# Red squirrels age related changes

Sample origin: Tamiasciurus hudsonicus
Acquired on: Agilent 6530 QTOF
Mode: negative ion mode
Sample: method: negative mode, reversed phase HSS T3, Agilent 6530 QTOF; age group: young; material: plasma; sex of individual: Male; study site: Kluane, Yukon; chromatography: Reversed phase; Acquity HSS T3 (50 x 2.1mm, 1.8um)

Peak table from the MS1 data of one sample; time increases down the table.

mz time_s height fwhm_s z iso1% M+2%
250.009 460 1.3e3 6 - - -
245.092 460 1.3e3 8 - - -
217.107 461 1.3e3 4 - - -
263.113 462 1.3e3 5 - - -
413.171 463 1.6e3 5 - - -
421.136 464 4.0e3 5 - - -
375.131 464 2.6e3 5 1 27 29
164.928 464 1.9e3 77 - - -
411.107 465 2.0e3 5 - - -
145.042 468 7.4e3 5 1 17 -
144.046 468 2.1e3 5 - - -
140.986 469 3.6e3 246 - - -
181.017 469 1.4e3 7 - - -
248.986 469 2.3e3 12 - - -
291.111 471 1.7e3 7 - - -
469.115 471 8.2e3 5 1 29 -
297.098 471 4.2e3 6 - - -
291.107 471 2.0e3 5 - - -
186.113 472 4.4e3 5 - - -
207.082 472 3.9e3 4 - - -
274.069 472 2.2e3 6 1 26 -
172.097 474 4.7e3 5 1 12 -
143.071 474 3.2e3 7 - - -
215.092 474 2.0e3 5 - - -
245.140 476 2.2e3 6 - - -
215.032 476 1.5e3 32 - - -
363.070 480 2.3e3 5 - - -
377.135 484 1.8e3 4 - - -
197.023 484 1.7e3 41 - - -
196.025 484 5.3e3 6 - - -
207.836 485 2.2e3 86 - - -
313.082 486 2.7e3 5 - - -
303.051 486 1.3e3 4 - - -
207.052 493 1.6e3 11 - - -
102.956 494 1.7e3 52 - - -
207.930 494 1.4e3 56 - - -
205.839 497 2.3e3 118 - - -
179.054 500 1.4e3 53 - - -
222.001 503 2.4e3 9 - - -
194.983 504 2.6e3 11 - - -
575.198 504 2.5e3 6 1 32 -
205.011 504 2.3e3 8 - - -
297.038 504 9.9e3 6 1 16 -
202.108 504 6.8e3 8 1 14 -
195.063 507 6.5e3 5 - - -
145.087 508 2.1e3 7 - - -
608.782 513 1.4e3 4 2 57 -
174.956 514 6.3e3 188 - - -
171.066 514 2.5e3 6 - - -
471.073 516 2.4e3 3 - - -
543.079 516 1.4e3 3 - - -
481.110 517 4.1e3 3 1 29 -
782.226 517 2.0e3 2 - - -
783.187 517 1.4e3 10 - - -
244.119 517 1.4e3 6 - - -
508.978 518 3.2e3 7 - - -
385.115 518 1.6e3 7 - - -
435.162 518 1.5e3 6 - - -
779.247 518 1.4e3 7 - - -
509.971 518 4.8e3 6 1 24 -
197.807 518 1.3e3 7 - - -
221.133 519 3.1e3 6 - - -
283.134 519 3.0e3 6 1 19 -
445.062 519 1.5e3 7 - - -
755.246 519 1.4e3 5 1 49 -
693.619 519 5.5e3 4 - - -
143.086 519 5.1e3 6 1 12 -
391.140 519 4.6e3 7 1 32 7
775.229 519 3.2e3 7 1 49 21
443.106 519 2.4e3 6 1 27 -
473.005 519 2.3e3 10 1 32 22
383.283 519 1.3e3 7 - - -
239.144 520 9.5e3 6 1 22 -
408.131 520 2.0e3 7 1 23 -
347.304 520 1.7e3 6 - - -
894.319 520 1.4e3 5 - - -
729.234 520 1.7e3 5 1 51 22
791.199 520 1.4e3 7 - - -
521.239 521 2.2e3 5 1 31 14
175.097 521 2.0e3 7 - - -
441.123 522 1.5e3 8 - - -
781.225 522 4.8e3 5 - - -
475.092 522 4.1e3 10 1 29 -
405.091 522 4.1e3 6 - - -
479.112 522 1.4e3 10 1 26 -
491.063 522 1.3e3 10 1 35 33
481.110 523 4.7e3 6 - - -
771.218 523 2.4e3 4 1 39 42
471.008 523 3.6e3 10 - - -
471.076 524 2.6e3 5 - - -
187.097 524 1.8e3 5 - - -
204.066 526 4.4e3 5 1 23 -
190.928 531 1.4e3 19 - - -
145.087 532 2.1e3 7 - - -
217.107 532 3.3e3 6 1 11 -
219.123 532 2.4e3 5 - - -
132.868 532 2.1e3 597 - - -
151.040 533 1.4e3 5 - - -
143.071 534 1.8e3 9 - - -
236.093 534 7.1e3 5 1 16 -
179.055 534 1.4e3 22 - - -
359.128 535 1.5e3 6 - - -
325.093 538 1.6e3 6 - - -
255.822 539 1.9e3 18 - - -
159.102 543 5.0e3 6 1 14 -
450.139 544 2.2e3 5 1 23 -
509.990 544 1.6e3 4 - - -
717.290 544 7.8e3 4 1 47 16
405.109 544 7.5e3 6 1 25 33
473.025 544 2.6e3 4 - - -
477.108 544 2.5e3 5 - - -
473.091 544 2.5e3 5 - - -
730.307 544 2.0e3 4 1 48 -
507.993 544 1.9e3 4 - - -
475.021 544 1.8e3 4 - - -
785.236 544 1.6e3 3 1 49 -
775.247 544 1.5e3 4 1 42 35
348.319 544 1.5e3 4 - - -
483.124 545 3.2e3 6 1 25 -
967.004 548 1.8e3 286 - - -
242.942 553 1.4e3 12 - - -
179.050 557 1.5e3 6 - - -
197.022 559 1.6e3 20 - - -
349.107 568 2.0e3 3 - - -
313.129 569 1.6e3 5 - - -
190.929 572 1.4e3 12 - - -
207.836 573 2.5e3 111 - - -
345.135 574 2.3e3 6 1 21 -
255.822 576 2.3e3 109 - - -
347.149 580 1.5e3 5 - - -
793.862 581 1.3e3 4 2 115 -
197.022 582 1.5e3 40 - - -
175.097 583 1.7e3 6 - - -
743.335 584 4.5e3 4 2 76 -
189.113 586 2.9e3 5 - - -
230.082 586 2.7e3 5 1 16 -
229.119 588 1.7e3 6 - - -
245.149 590 2.5e3 7 - - -
217.107 592 4.1e3 5 1 12 -
190.928 592 1.5e3 52 - - -
347.163 593 1.4e3 5 - - -
164.927 595 1.7e3 63 - - -
242.944 598 1.6e3 55 - - -
221.945 603 1.3e3 24 - - -
335.207 606 1.9e3 4 - - -
281.082 607 8.4e3 5 1 18 -
207.930 611 1.5e3 130 - - -
189.113 612 2.5e3 5 1 16 -
207.051 613 1.7e3 150 - - -
345.153 615 1.7e3 6 - - -
218.122 616 2.0e3 5 - - -
876.410 617 1.4e3 5 1 45 -
145.086 620 7.2e3 6 1 9 -
102.956 627 1.8e3 95 - - -
423.203 630 1.3e3 4 - - -
242.944 633 1.6e3 38 - - -
248.959 633 1.4e3 15 - - -
210.040 633 1.9e3 6 - - -
261.134 634 1.6e3 5 - - -
530.734 634 3.6e3 4 2 53 -
203.128 639 3.8e3 5 - - -
247.022 640 6.2e3 6 1 16 -
135.045 640 2.8e3 6 - - -
381.060 640 2.5e3 5 1 25 -
264.013 640 2.2e3 4 - - -
236.993 641 4.9e3 6 1 11 34
473.145 642 1.5e3 5 - - -
205.839 646 2.7e3 109 - - -
219.847 646 1.3e3 37 - - -
247.154 647 1.8e3 5 - - -
487.305 650 1.9e3 7 1 32 -
190.928 651 1.9e3 76 - - -
349.106 652 9.3e3 6 1 21 36
359.135 652 8.6e3 5 1 18 5
313.130 652 4.5e3 5 - - -
363.181 654 1.6e3 6 - - -
425.144 655 2.2e3 7 - - -
159.102 655 2.1e3 5 - - -
425.146 656 2.2e3 5 - - -
162.839 657 3.9e3 10 - - -
223.074 657 3.5e3 4 1 15 46
311.962 657 3.0e3 5 1 17 57
245.056 657 2.9e3 5 1 11 -
164.835 657 1.5e3 8 - - -
397.184 657 5.2e3 4 1 24 -
277.066 657 2.9e3 6 1 16 -
419.166 657 2.5e3 4 1 28 -
125.097 657 2.4e3 6 - - -
276.993 657 1.9e3 4 - - -
349.937 657 1.3e3 6 - - -
271.049 658 2.1e3 6 - - -
267.039 658 1.7e3 7 - - -
149.061 662 1.3e3 5 - - -
221.946 663 1.3e3 63 - - -
247.155 665 1.3e3 4 - - -
231.124 667 3.0e3 5 1 22 -
434.196 667 1.4e3 5 - - -
485.167 669 3.1e3 5 1 29 -
178.051 670 2.0e3 5 - - -
179.054 671 1.3e3 45 - - -
203.128 674 5.2e3 5 1 18 -
134.866 674 2.2e3 318 - - -
359.170 674 1.8e3 4 - - -
207.063 675 1.5e3 4 - - -
171.102 676 6.1e3 8 1 13 -
715.810 677 1.8e3 5 2 65 -
423.202 680 2.6e3 4 1 28 -
413.175 681 2.7e3 5 - - -
676.276 681 3.4e3 5 2 68 -
207.931 686 1.4e3 55 - - -
485.167 693 2.1e3 5 1 22 -
271.145 694 1.4e3 4 - - -
173.118 695 5.6e3 5 1 9 -
243.123 695 5.5e3 5 1 19 -
445.190 695 2.8e3 10 - - -
199.097 697 2.8e3 5 - - -
345.154 701 1.3e3 6 - - -
425.181 702 2.4e3 5 1 22 -
829.806 702 1.7e3 15 - - -
243.123 703 3.1e3 5 - - -
830.305 705 1.3e3 13 2 53 -
829.304 707 2.2e3 18 - - -
359.170 707 1.5e3 6 - - -
178.050 707 1.9e3 6 - - -
199.097 710 1.5e3 4 - - -
203.128 711 1.8e3 6 - - -
227.090 716 3.0e3 6 - - -
217.060 716 1.5e3 6 - - -
229.108 717 1.6e3 3 - - -
243.124 717 1.6e3 10 - - -
245.139 719 2.5e3 6 1 16 -
273.171 721 3.6e3 5 1 25 -
359.126 722 7.7e3 4 1 23 -
279.067 722 2.3e3 8 - - -
405.177 725 7.5e3 5 1 22 -
347.150 726 4.1e3 5 1 29 -
207.051 729 1.7e3 86 - - -
273.171 734 1.5e3 5 - - -
219.845 734 1.4e3 5 - - -
225.073 736 2.0e3 5 - - -
215.041 736 1.5e3 11 - - -
427.162 736 1.4e3 5 - - -
225.108 738 3.1e3 4 - - -
221.078 739 2.2e3 6 - - -
140.986 740 3.7e3 553 - - -
221.080 740 2.2e3 6 - - -
130.953 744 1.3e3 9 - - -
242.944 745 1.5e3 47 - - -
213.113 746 2.5e3 5 - - -
341.124 746 1.8e3 6 1 20 -
214.144 747 2.3e3 5 - - -
171.102 747 2.9e3 4 - - -
445.191 748 1.3e3 11 1 32 -
241.108 753 1.8e3 6 - - -
203.129 755 2.2e3 5 - - -
130.950 755 1.4e3 11 - - -
427.162 757 3.0e3 5 - - -
345.155 757 2.1e3 5 - - -
171.102 758 2.3e3 5 - - -
541.266 761 3.4e3 5 1 35 -
409.224 763 1.4e3 5 - - -
507.223 767 2.0e3 5 1 30 -
387.168 767 1.9e3 5 - - -
329.103 767 1.8e3 6 - - -
209.834 767 1.4e3 96 - - -
371.135 772 1.5e3 5 - - -
751.255 774 1.6e3 22 - - -
242.945 774 1.4e3 17 - - -
203.128 776 1.4e3 5 - - -
157.086 777 2.0e3 6 - - -
207.051 778 1.4e3 57 - - -
171.101 778 1.9e3 6 - - -
173.118 779 4.6e3 5 1 12 -
201.113 779 3.8e3 6 - - -
257.819 781 2.9e3 160 - - -
273.170 781 1.6e3 6 - - -
265.851 782 1.4e3 123 - - -
236.096 783 1.7e3 16 - - -
423.203 785 1.4e3 5 - - -
255.822 787 3.1e3 160 - - -
331.152 789 2.9e3 5 - - -
445.206 789 1.5e3 6 - - -
209.094 789 1.4e3 9 - - -
223.095 790 1.4e3 5 - - -
385.187 790 4.7e3 5 1 24 9
190.928 791 2.1e3 131 - - -
530.280 791 1.4e3 6 - - -
313.120 791 1.7e3 4 - - -
537.235 792 7.2e3 5 1 33 8
242.945 792 1.5e3 13 - - -
130.949 793 1.7e3 40 - - -
409.133 795 1.8e3 14 1 30 -
319.139 795 2.0e3 5 - - -
200.129 797 6.3e3 5 - - -
227.090 797 4.4e3 6 - - -
217.061 798 2.1e3 5 - - -
130.951 799 1.5e3 6 - - -
213.112 800 1.9e3 5 - - -
265.852 803 1.3e3 18 - - -
427.162 806 1.7e3 4 - - -
231.159 807 1.6e3 8 - - -
288.127 811 2.3e3 5 - - -
203.128 811 2.2e3 7 - - -
207.931 811 1.6e3 124 - - -
223.098 811 1.9e3 6 - - -
162.023 811 1.4e3 5 - - -
409.133 813 2.6e3 26 - - -
401.210 813 7.6e3 6 1 27 38
530.279 814 3.6e3 6 1 30 12
982.991 814 1.6e3 46 - - -
209.833 814 1.3e3 38 - - -
405.192 815 9.3e3 4 1 24 6
242.945 816 1.6e3 22 - - -
207.052 816 1.4e3 5 - - -
422.183 816 1.7e3 6 - - -
387.203 817 1.8e3 4 1 28 -
173.118 820 3.0e3 6 - - -
169.086 820 1.9e3 6 - - -
199.133 822 2.5e3 5 - - -
359.172 822 1.4e3 6 - - -
163.076 823 3.1e3 5 - - -
311.901 823 1.3e3 6 - - -
217.048 823 2.5e3 5 1 13 -
149.060 824 1.7e3 6 - - -
309.902 824 1.5e3 8 - - -
185.118 824 8.1e3 6 1 13 -
253.107 824 1.3e3 4 - - -
207.049 826 1.3e3 6 - - -
187.133 827 1.7e3 6 - - -
387.202 828 2.8e3 5 1 19 -
375.182 830 3.4e3 10 1 26 -
236.078 830 4.4e3 21 1 15 -
130.948 830 1.9e3 28 - - -
248.961 832 1.4e3 31 - - -
217.865 832 1.4e3 24 - - -
242.944 832 1.3e3 6 - - -
209.834 833 1.3e3 32 - - -
385.187 834 2.0e3 5 - - -
377.197 834 2.0e3 5 - - -
411.089 837 2.6e3 18 1 36 -
146.938 839 1.4e3 9 - - -
263.071 841 2.7e3 4 1 15 -
381.228 841 2.1e3 5 - - -
331.191 841 2.3e3 5 1 21 -
493.155 842 1.8e3 6 1 45 -
475.195 842 1.9e3 5 1 24 -
349.202 842 1.4e3 3 - - -
424.197 843 4.5e3 7 - - -
379.213 843 1.7e3 4 1 28 -
297.132 844 1.8e3 5 - - -
242.946 846 1.6e3 21 - - -
377.182 850 1.7e3 5 - - -
219.847 851 1.6e3 30 - - -
349.199 853 1.5e3 5 1 22 -
235.925 855 1.4e3 128 - - -
242.943 857 1.6e3 6 - - -
134.865 857 1.8e3 12 - - -
359.172 858 4.4e3 6 1 29 -
667.333 858 3.7e3 10 - - -
199.132 859 1.5e3 4 - - -
343.140 860 5.4e3 5 1 18 -
213.112 860 4.7e3 5 1 17 -
228.161 861 3.9e3 5 - - -
246.153 861 4.7e3 5 1 16 -
134.867 862 1.9e3 28 - - -
521.239 865 1.4e3 6 1 36 -
252.073 866 2.7e3 25 - - -
668.337 868 1.3e3 18 1 38 -
173.118 869 3.6e3 5 1 11 -
514.284 870 4.8e3 7 1 41 15
263.071 870 1.5e3 6 - - -
242.945 873 1.6e3 18 - - -
377.197 875 6.0e3 5 1 25 -
229.145 876 2.8e3 7 - - -
347.186 876 2.2e3 6 1 26 -
229.143 877 3.4e3 5 1 19 -
465.177 878 2.4e3 6 1 34 -
667.334 880 6.8e3 5 1 40 12
209.834 882 1.6e3 45 - - -
413.174 883 1.4e3 13 1 27 -
219.847 883 1.6e3 31 - - -
957.970 883 1.3e3 107 - - -
221.082 888 7.3e3 5 - - -
451.198 890 4.5e3 5 - - -
207.931 890 1.4e3 34 - - -
653.354 893 3.2e3 5 1 39 11
134.866 894 1.8e3 45 - - -
233.093 897 1.5e3 16 - - -
413.165 898 1.9e3 26 - - -
171.102 898 3.1e3 7 - - -
467.194 899 1.4e3 5 - - -
387.202 900 1.8e3 6 1 23 -
383.114 903 9.9e3 5 1 22 -
253.141 904 1.3e3 6 - - -
183.103 905 2.0e3 8 - - -
237.111 906 2.0e3 6 - - -
207.051 908 1.5e3 129 - - -
530.278 908 1.3e3 8 1 37 -
361.202 908 2.3e3 5 1 22 -
221.843 909 1.3e3 72 - - -
